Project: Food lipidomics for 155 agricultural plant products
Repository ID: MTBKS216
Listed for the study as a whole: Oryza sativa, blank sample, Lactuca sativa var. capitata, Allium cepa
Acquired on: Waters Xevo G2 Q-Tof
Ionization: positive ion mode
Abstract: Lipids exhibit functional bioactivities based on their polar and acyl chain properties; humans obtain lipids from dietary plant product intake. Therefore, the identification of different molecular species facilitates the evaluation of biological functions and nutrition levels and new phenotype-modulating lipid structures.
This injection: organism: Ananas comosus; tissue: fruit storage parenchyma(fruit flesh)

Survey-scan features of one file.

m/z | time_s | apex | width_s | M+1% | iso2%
881.597 | 240 | 5.7e2 | 8 | - | -
1491.035 | 241 | 7.9e2 | 5 | - | -
149.024 | 241 | 7.0e2 | 24 | - | -
603.531 | 241 | 6.2e2 | 13 | - | -
763.543 | 241 | 4.2e2 | 17 | - | -
814.573 | 241 | 4.2e2 | 12 | - | -
575.509 | 243 | 8.3e2 | 16 | - | -
804.559 | 243 | 7.0e2 | 9 | - | -
371.311 | 243 | 2.6e2 | 11 | - | -
688.473 | 245 | 7.5e2 | 6 | - | -
171.148 | 245 | 4.5e2 | 28 | - | -
207.163 | 246 | 5.4e2 | 12 | - | -
923.648 | 247 | 8.1e2 | 6 | - | -
771.540 | 247 | 5.3e2 | 12 | - | -
774.577 | 249 | 8.0e2 | 10 | - | -
764.533 | 249 | 5.4e2 | 19 | - | -
710.481 | 249 | 3.1e2 | 22 | - | -
573.484 | 251 | 8.4e2 | 13 | - | -
712.499 | 251 | 8.2e2 | 20 | - | -
1528.126 | 251 | 5.2e2 | 14 | - | -
599.502 | 253 | 1.0e3 | 11 | - | -
1475.099 | 253 | 9.7e2 | 8 | - | -
817.622 | 253 | 6.4e2 | 11 | 38 | -
800.581 | 253 | 6.1e2 | 9 | - | -
949.656 | 255 | 8.2e2 | 9 | - | -
1473.083 | 257 | 7.0e2 | 12 | - | -
601.530 | 259 | 7.3e2 | 17 | - | -
1500.095 | 259 | 6.2e2 | 17 | - | -
713.497 | 261 | 7.5e2 | 13 | - | -
691.513 | 261 | 6.1e2 | 17 | - | -
167.033 | 261 | 5.0e2 | 10 | - | -
181.128 | 261 | 2.7e2 | 17 | - | -
188.957 | 263 | 1.0e3 | 19 | - | -
709.524 | 263 | 2.8e2 | 15 | - | -
149.026 | 266 | 1.0e3 | 22 | - | -
188.960 | 266 | 8.7e2 | 37 | - | -
601.515 | 266 | 4.3e2 | 17 | - | -
139.124 | 266 | 4.2e2 | 16 | - | -
728.552 | 266 | 2.8e2 | 11 | - | -
198.160 | 266 | 2.7e2 | 22 | - | -
804.565 | 268 | 8.7e2 | 9 | - | -
1459.039 | 268 | 4.8e2 | 12 | - | -
1458.091 | 268 | 3.6e2 | 9 | - | -
762.478 | 270 | 6.7e2 | 10 | - | -
279.157 | 270 | 4.1e2 | 12 | - | -
620.533 | 270 | 3.6e2 | 12 | - | -
1530.201 | 272 | 1.0e3 | 8 | - | -
757.530 | 272 | 5.6e2 | 7 | - | -
801.602 | 272 | 4.0e2 | 16 | - | -
766.557 | 272 | 3.4e2 | 10 | - | -
793.616 | 274 | 4.7e2 | 16 | - | -
788.472 | 275 | 4.5e2 | 13 | - | -
750.603 | 275 | 3.0e2 | 11 | - | -
1575.199 | 277 | 4.8e2 | 7 | - | -
846.646 | 277 | 8.4e2 | 7 | - | -
734.557 | 277 | 3.0e2 | 9 | - | -
939.688 | 278 | 9.4e2 | 7 | - | -
1460.085 | 279 | 5.2e2 | 15 | - | -
830.641 | 281 | 8.2e2 | 8 | 56 | -
795.520 | 281 | 7.0e2 | 5 | - | -
147.935 | 283 | 8.1e2 | 10 | - | -
817.663 | 283 | 7.6e2 | 8 | - | -
717.522 | 283 | 5.8e2 | 18 | - | -
765.589 | 283 | 4.8e2 | 10 | - | -
877.676 | 283 | 4.3e2 | 6 | - | -
1558.187 | 284 | 1.0e3 | 8 | - | -
712.493 | 284 | 6.0e2 | 10 | - | -
843.573 | 285 | 5.3e2 | 5 | - | -
207.161 | 285 | 4.1e2 | 9 | - | -
155.116 | 285 | 3.3e2 | 12 | - | -
804.629 | 285 | 3.3e2 | 7 | - | -
649.549 | 286 | 8.7e2 | 9 | - | -
809.654 | 286 | 6.9e2 | 9 | - | -
1348.886 | 286 | 5.4e2 | 6 | - | -
888.677 | 286 | 5.4e2 | 5 | - | -
427.373 | 286 | 4.5e2 | 19 | - | -
857.659 | 286 | 3.7e2 | 8 | - | -
737.563 | 286 | 3.3e2 | 11 | - | -
301.220 | 286 | 2.9e2 | 20 | - | -
592.503 | 288 | 9.1e2 | 8 | - | -
766.571 | 288 | 7.3e2 | 8 | - | -
651.577 | 288 | 6.8e2 | 8 | - | -
691.520 | 288 | 3.5e2 | 12 | - | -
591.507 | 290 | 8.4e2 | 9 | - | -
171.151 | 290 | 5.9e2 | 26 | - | -
715.511 | 290 | 4.7e2 | 25 | - | -
573.488 | 291 | 7.0e2 | 10 | 57 | -
695.458 | 291 | 3.6e2 | 11 | - | -
128.109 | 291 | 3.1e2 | 17 | - | -
648.560 | 292 | 9.2e2 | 6 | - | -
827.633 | 292 | 8.8e2 | 9 | - | -
675.569 | 292 | 7.1e2 | 6 | - | -
738.547 | 292 | 5.1e2 | 20 | - | -
996.654 | 292 | 5.0e2 | 6 | - | -
1196.825 | 293 | 4.8e2 | 6 | - | -
655.467 | 293 | 4.4e2 | 5 | - | -
690.569 | 293 | 2.8e2 | 7 | - | -
688.489 | 294 | 8.6e2 | 26 | - | -
149.029 | 294 | 8.0e2 | 6 | - | -
167.036 | 294 | 5.3e2 | 8 | - | -
577.523 | 294 | 3.1e2 | 7 | - | -
1168.805 | 295 | 9.8e2 | 6 | - | -
190.960 | 295 | 9.1e2 | 20 | - | -
746.564 | 295 | 8.4e2 | 5 | 48 | -
1313.857 | 295 | 4.3e2 | 6 | - | -
338.341 | 295 | 2.9e2 | 11 | - | -
693.439 | 295 | 2.7e2 | 7 | - | -
780.657 | 298 | 9.7e2 | 9 | - | -
781.635 | 298 | 9.7e2 | 5 | 24 | -
772.575 | 298 | 5.6e2 | 5 | 56 | -
829.617 | 298 | 4.6e2 | 6 | - | -
857.614 | 298 | 2.9e2 | 5 | - | -
149.025 | 298 | 1.0e3 | 5 | - | -
719.537 | 298 | 7.5e2 | 4 | - | -
188.961 | 298 | 5.7e2 | 12 | - | -
169.136 | 298 | 5.6e2 | 26 | - | -
746.573 | 298 | 3.2e2 | 3 | - | -
1361.866 | 300 | 5.2e2 | 3 | - | -
171.146 | 300 | 3.7e2 | 7 | - | -
207.165 | 300 | 3.3e2 | 5 | - | -
429.370 | 301 | 3.8e2 | 9 | - | -
790.618 | 301 | 1.0e3 | 9 | - | -
149.027 | 301 | 7.4e2 | 6 | - | -
279.161 | 301 | 3.4e2 | 11 | - | -
831.660 | 302 | 6.4e2 | 7 | - | -
773.529 | 302 | 3.8e2 | 6 | - | -
427.367 | 302 | 2.9e2 | 12 | - | -
766.659 | 303 | 4.2e2 | 5 | - | -
776.629 | 303 | 3.2e2 | 7 | - | -
391.282 | 304 | 1.0e3 | 5 | - | -
1006.749 | 304 | 8.3e2 | 7 | - | -
772.582 | 304 | 8.1e2 | 5 | - | -
653.595 | 304 | 6.5e2 | 5 | - | -
651.567 | 304 | 6.1e2 | 6 | - | -
774.538 | 304 | 6.0e2 | 5 | - | -
625.563 | 304 | 5.0e2 | 4 | - | -
768.521 | 304 | 5.0e2 | 7 | - | -
1007.739 | 304 | 4.7e2 | 4 | - | -
593.523 | 304 | 4.5e2 | 5 | - | -
737.552 | 304 | 3.1e2 | 6 | - | -
767.644 | 304 | 2.9e2 | 7 | - | -
903.561 | 304 | 2.8e2 | 6 | - | -
710.512 | 304 | 2.6e2 | 7 | - | -
616.497 | 306 | 6.7e2 | 7 | - | -
695.452 | 306 | 4.7e2 | 7 | - | -
1006.715 | 306 | 4.0e2 | 6 | - | -
701.412 | 306 | 2.9e2 | 5 | - | -
800.618 | 307 | 5.2e2 | 4 | - | -
129.105 | 307 | 5.1e2 | 6 | - | -
856.637 | 307 | 3.7e2 | 4 | - | -
279.156 | 307 | 3.6e2 | 2 | - | -
791.614 | 307 | 2.8e2 | 7 | - | -
843.663 | 307 | 7.0e2 | 5 | - | -
577.520 | 307 | 5.8e2 | 9 | - | -
845.665 | 307 | 5.4e2 | 3 | - | -
689.491 | 307 | 4.3e2 | 8 | - | -
623.552 | 308 | 1.0e3 | 5 | - | -
758.568 | 308 | 7.1e2 | 10 | - | -
765.569 | 308 | 6.8e2 | 7 | - | -
1182.786 | 308 | 4.8e2 | 3 | - | -
844.691 | 308 | 1.0e3 | 4 | - | -
169.134 | 308 | 6.4e2 | 8 | - | -
793.657 | 308 | 6.2e2 | 4 | - | -
712.692 | 308 | 4.5e2 | 4 | - | -
602.521 | 308 | 4.4e2 | 5 | - | -
181.126 | 308 | 4.1e2 | 3 | - | -
301.216 | 308 | 3.6e2 | 8 | - | -
790.602 | 308 | 2.9e2 | 8 | - | -
403.226 | 308 | 2.7e2 | 4 | - | -
619.522 | 308 | 8.7e2 | 4 | - | -
623.563 | 308 | 7.5e2 | 3 | - | -
688.481 | 308 | 7.2e2 | 3 | - | -
639.573 | 308 | 6.4e2 | 3 | - | -
183.151 | 308 | 4.4e2 | 4 | - | -
610.626 | 308 | 4.0e2 | 5 | - | -
992.716 | 309 | 7.6e2 | 4 | 49 | -
619.532 | 309 | 7.3e2 | 3 | - | -
675.486 | 309 | 4.5e2 | 4 | - | -
763.628 | 309 | 3.3e2 | 7 | - | -
677.575 | 310 | 7.5e2 | 5 | - | -
693.524 | 310 | 6.1e2 | 9 | - | -
139.126 | 310 | 5.1e2 | 5 | - | -
872.663 | 310 | 4.5e2 | 6 | - | -
870.695 | 310 | 4.4e2 | 3 | - | -
169.140 | 310 | 4.0e2 | 2 | - | -
651.559 | 310 | 3.7e2 | 4 | - | -
717.531 | 310 | 3.6e2 | 7 | - | -
611.629 | 310 | 3.0e2 | 4 | - | -
657.485 | 310 | 3.0e2 | 4 | - | -
842.666 | 311 | 6.1e2 | 3 | - | -
756.566 | 311 | 4.3e2 | 4 | - | -
207.161 | 311 | 3.5e2 | 4 | - | -
849.576 | 311 | 3.4e2 | 5 | - | -
997.690 | 311 | 3.2e2 | 6 | - | -
671.467 | 311 | 3.1e2 | 2 | - | -
190.960 | 311 | 1.0e3 | 14 | - | -
147.933 | 311 | 1.0e3 | 5 | - | -
623.607 | 311 | 1.0e3 | 2 | - | -
623.638 | 311 | 9.7e2 | 1 | - | -
869.673 | 311 | 5.7e2 | 4 | - | -
691.514 | 311 | 4.1e2 | 12 | - | -
720.540 | 311 | 3.2e2 | 9 | - | -
149.025 | 311 | 1.0e3 | 10 | - | -
111.094 | 311 | 7.2e2 | 3 | - | -
834.625 | 311 | 6.4e2 | 5 | - | -
908.236 | 311 | 5.6e2 | 2 | - | -
845.595 | 311 | 4.9e2 | 5 | - | -
599.512 | 311 | 4.6e2 | 2 | - | -
859.630 | 311 | 3.9e2 | 3 | - | -
856.681 | 311 | 3.9e2 | 3 | - | -
649.571 | 311 | 3.6e2 | 3 | - | -
670.188 | 311 | 2.9e2 | 3 | - | -
697.478 | 311 | 2.7e2 | 2 | - | -
794.644 | 312 | 5.9e2 | 3 | - | -
562.523 | 312 | 5.0e2 | 5 | - | -
167.036 | 312 | 3.2e2 | 3 | - | -
887.554 | 312 | 5.9e2 | 3 | - | -
842.650 | 312 | 5.3e2 | 1 | - | -
892.584 | 312 | 5.2e2 | 3 | 37 | -
706.600 | 312 | 4.7e2 | 4 | - | -
712.493 | 312 | 3.9e2 | 3 | - | -
756.531 | 312 | 2.8e2 | 4 | - | -
650.562 | 312 | 5.2e2 | 2 | - | -
813.681 | 312 | 4.6e2 | 2 | - | -
577.509 | 312 | 4.1e2 | 1 | - | -
762.600 | 312 | 9.9e2 | 1 | - | -
638.556 | 312 | 8.7e2 | 1 | - | -
716.517 | 312 | 8.5e2 | 2 | - | -
603.536 | 312 | 4.7e2 | 4 | - | -
207.155 | 312 | 3.9e2 | 1 | - | -
155.119 | 312 | 3.4e2 | 9 | - | -
885.549 | 313 | 9.9e2 | 2 | 54 | -
812.641 | 313 | 8.5e2 | 3 | - | -
392.290 | 313 | 8.2e2 | 5 | - | -
829.628 | 313 | 5.3e2 | 2 | - | -
766.585 | 313 | 3.9e2 | 2 | - | -
692.501 | 313 | 7.9e2 | 4 | - | -
279.160 | 313 | 5.0e2 | 9 | - | -
859.606 | 313 | 4.6e2 | 1 | - | -
686.625 | 313 | 4.5e2 | 5 | - | -
679.620 | 313 | 3.3e2 | 2 | - | -
642.516 | 313 | 3.2e2 | 3 | - | -
111.091 | 313 | 2.8e2 | 2 | - | -
816.634 | 313 | 1.0e3 | 1 | - | -
858.621 | 313 | 8.4e2 | 4 | - | -
190.957 | 313 | 6.9e2 | 3 | - | -
1360.882 | 313 | 6.6e2 | 2 | 35 | -
693.522 | 313 | 5.6e2 | 4 | - | -
1381.814 | 313 | 4.5e2 | 2 | - | -
689.480 | 313 | 3.6e2 | 2 | - | -
1377.878 | 313 | 2.8e2 | 3 | - | -
716.529 | 313 | 8.5e2 | 3 | - | -
688.466 | 313 | 6.5e2 | 3 | - | -
894.545 | 313 | 4.9e2 | 2 | 91 | -
845.635 | 313 | 3.0e2 | 2 | - | -
301.213 | 313 | 2.9e2 | 2 | - | -
158.156 | 314 | 5.1e2 | 3 | - | -
114.094 | 314 | 5.1e2 | 5 | - | -
1000.713 | 314 | 3.3e2 | 2 | - | -
793.616 | 314 | 3.2e2 | 2 | - | -
765.583 | 314 | 7.4e2 | 4 | - | -
758.560 | 314 | 6.9e2 | 6 | - | -
1376.904 | 314 | 4.8e2 | 4 | - | -
717.450 | 314 | 4.2e2 | 3 | - | -
251.197 | 314 | 3.8e2 | 3 | - | -
673.482 | 314 | 3.5e2 | 1 | - | -
843.648 | 314 | 3.0e2 | 2 | - | -
844.607 | 314 | 9.0e2 | 2 | - | -
789.614 | 314 | 8.2e2 | 4 | - | -
1018.751 | 314 | 4.9e2 | 1 | - | -
1000.748 | 314 | 4.4e2 | 4 | - | -
757.563 | 314 | 3.7e2 | 4 | - | -
338.343 | 314 | 3.5e2 | 3 | - | -
762.577 | 314 | 6.2e2 | 3 | - | -
1375.920 | 314 | 5.8e2 | 3 | - | -
1022.721 | 314 | 3.3e2 | 4 | - | -
139.124 | 314 | 3.2e2 | 1 | - | -
847.619 | 314 | 3.1e2 | 2 | - | -
602.533 | 314 | 2.9e2 | 4 | - | -
847.689 | 314 | 2.8e2 | 1 | - | -
714.503 | 315 | 7.1e2 | 11 | - | -
882.638 | 315 | 6.8e2 | 2 | - | -
183.154 | 315 | 3.3e2 | 3 | - | -
816.623 | 315 | 3.3e2 | 2 | - | -
638.569 | 315 | 2.9e2 | 4 | - | -
129.101 | 316 | 7.0e2 | 2 | - | -
892.537 | 316 | 5.0e2 | 7 | - | -
1019.757 | 316 | 4.5e2 | 7 | - | -
638.557 | 316 | 4.1e2 | 4 | - | -
688.501 | 316 | 3.6e2 | 3 | - | -
803.641 | 316 | 3.3e2 | 4 | - | -
830.667 | 316 | 2.8e2 | 4 | - | -
765.568 | 316 | 1.0e3 | 5 | - | -
188.956 | 316 | 8.1e2 | 10 | - | -
798.575 | 316 | 4.6e2 | 3 | - | -
1001.744 | 316 | 4.6e2 | 5 | - | -
931.749 | 316 | 3.9e2 | 2 | - | -
575.503 | 316 | 3.6e2 | 7 | - | -
677.584 | 316 | 3.4e2 | 4 | - | -
650.586 | 316 | 3.3e2 | 3 | - | -
895.527 | 316 | 2.7e2 | 4 | - | -
719.536 | 317 | 7.9e2 | 11 | - | -
683.635 | 317 | 6.4e2 | 4 | - | -
664.581 | 317 | 3.8e2 | 6 | 42 | -
903.765 | 317 | 3.2e2 | 3 | - | -
756.557 | 317 | 2.9e2 | 4 | - | -
841.645 | 317 | 7.9e2 | 5 | - | -
882.655 | 317 | 5.9e2 | 3 | - | -
580.549 | 318 | 9.5e2 | 4 | 50 | -
980.736 | 318 | 8.3e2 | 3 | - | -
199.174 | 318 | 2.9e2 | 4 | - | -
671.407 | 318 | 2.8e2 | 3 | - | -
883.633 | 318 | 2.8e2 | 3 | - | -
716.518 | 318 | 6.2e2 | 3 | - | -
850.680 | 318 | 5.5e2 | 2 | - | -
183.150 | 318 | 4.8e2 | 10 | - | -
128.107 | 318 | 3.8e2 | 11 | - | -
576.551 | 318 | 3.4e2 | 5 | - | -
974.725 | 318 | 2.8e2 | 5 | - | -
625.561 | 318 | 2.7e2 | 2 | - | -
662.576 | 319 | 9.4e2 | 4 | - | -
1020.749 | 319 | 5.5e2 | 5 | - | -
842.640 | 319 | 5.2e2 | 4 | - | -
114.098 | 319 | 5.0e2 | 2 | - | -
171.149 | 319 | 4.4e2 | 3 | - | -
1018.737 | 319 | 8.1e2 | 7 | - | -
600.539 | 319 | 7.1e2 | 4 | - | -
688.484 | 319 | 7.0e2 | 4 | - | -
846.615 | 319 | 5.7e2 | 6 | - | -
591.501 | 319 | 4.9e2 | 3 | - | -
663.566 | 319 | 4.1e2 | 4 | - | -
842.685 | 319 | 3.2e2 | 5 | - | -
669.413 | 319 | 2.7e2 | 4 | - | -
1024.699 | 319 | 6.3e2 | 3 | - | -
169.136 | 319 | 6.2e2 | 4 | - | -
628.573 | 319 | 5.9e2 | 4 | - | -
301.220 | 319 | 4.6e2 | 5 | - | -
279.163 | 319 | 4.5e2 | 3 | - | -
155.117 | 319 | 2.7e2 | 9 | - | -
789.601 | 320 | 7.6e2 | 6 | - | -
167.037 | 320 | 4.3e2 | 8 | - | -
691.487 | 320 | 2.8e2 | 4 | - | -
806.653 | 321 | 9.6e2 | 9 | - | -
716.507 | 321 | 7.1e2 | 11 | - | -
893.540 | 321 | 4.8e2 | 5 | - | -
723.485 | 321 | 4.5e2 | 4 | - | -
689.504 | 321 | 3.1e2 | 7 | - | -
671.475 | 321 | 2.7e2 | 4 | - | -
552.427 | 321 | 7.9e2 | 5 | - | -
128.113 | 321 | 3.9e2 | 7 | - | -
857.651 | 321 | 3.5e2 | 7 | - | -
682.603 | 323 | 1.0e3 | 7 | 46 | -
774.590 | 323 | 9.3e2 | 8 | - | -
765.585 | 325 | 6.2e2 | 9 | - | -
728.648 | 325 | 6.0e2 | 4 | 73 | -
613.472 | 325 | 4.4e2 | 7 | - | -
840.645 | 325 | 4.3e2 | 6 | - | -
684.577 | 325 | 3.0e2 | 6 | - | -
686.592 | 326 | 5.3e2 | 6 | - | -
702.664 | 326 | 3.7e2 | 5 | - | -
849.669 | 327 | 9.3e2 | 7 | - | -
114.092 | 327 | 4.9e2 | 4 | - | -
199.167 | 327 | 3.3e2 | 8 | - | -
815.620 | 327 | 2.8e2 | 5 | - | -
668.599 | 327 | 6.1e2 | 9 | - | -
715.524 | 327 | 4.0e2 | 8 | - | -
545.505 | 328 | 6.0e2 | 3 | - | -
868.667 | 328 | 5.6e2 | 3 | - | -
722.629 | 328 | 4.2e2 | 7 | - | -
575.505 | 328 | 3.9e2 | 3 | - | -
427.380 | 329 | 6.1e2 | 12 | - | -
999.708 | 329 | 4.7e2 | 4 | - | -
129.103 | 329 | 4.3e2 | 13 | - | -
698.590 | 329 | 2.9e2 | 4 | - | -
842.662 | 329 | 8.7e2 | 10 | - | -
708.611 | 329 | 8.5e2 | 6 | - | -
694.594 | 329 | 5.6e2 | 4 | - | -
718.546 | 330 | 1.0e3 | 5 | - | -
688.492 | 330 | 9.2e2 | 6 | - | -
604.546 | 330 | 7.4e2 | 5 | - | -
709.616 | 330 | 7.1e2 | 4 | - | -
659.504 | 330 | 6.0e2 | 5 | 47 | -
840.675 | 330 | 5.9e2 | 4 | 80 | -
1264.049 | 330 | 5.8e2 | 3 | - | -
695.458 | 331 | 3.4e2 | 5 | - | -
1049.706 | 331 | 9.7e2 | 4 | - | -
1044.734 | 331 | 6.1e2 | 6 | - | -
1044.783 | 331 | 5.6e2 | 4 | - | -
1033.780 | 331 | 4.6e2 | 4 | - | -
788.590 | 331 | 4.5e2 | 4 | - | -
1044.760 | 332 | 9.7e2 | 5 | 71 | -
817.647 | 332 | 4.1e2 | 5 | - | -
762.581 | 332 | 4.0e2 | 4 | - | -
301.220 | 332 | 3.0e2 | 5 | - | -
1002.746 | 333 | 7.8e2 | 3 | 66 | -
758.570 | 333 | 5.4e2 | 10 | - | -
861.679 | 333 | 3.5e2 | 4 | - | -
917.774 | 333 | 3.4e2 | 3 | - | -
712.486 | 333 | 3.3e2 | 17 | - | -
190.957 | 333 | 8.4e2 | 9 | - | -
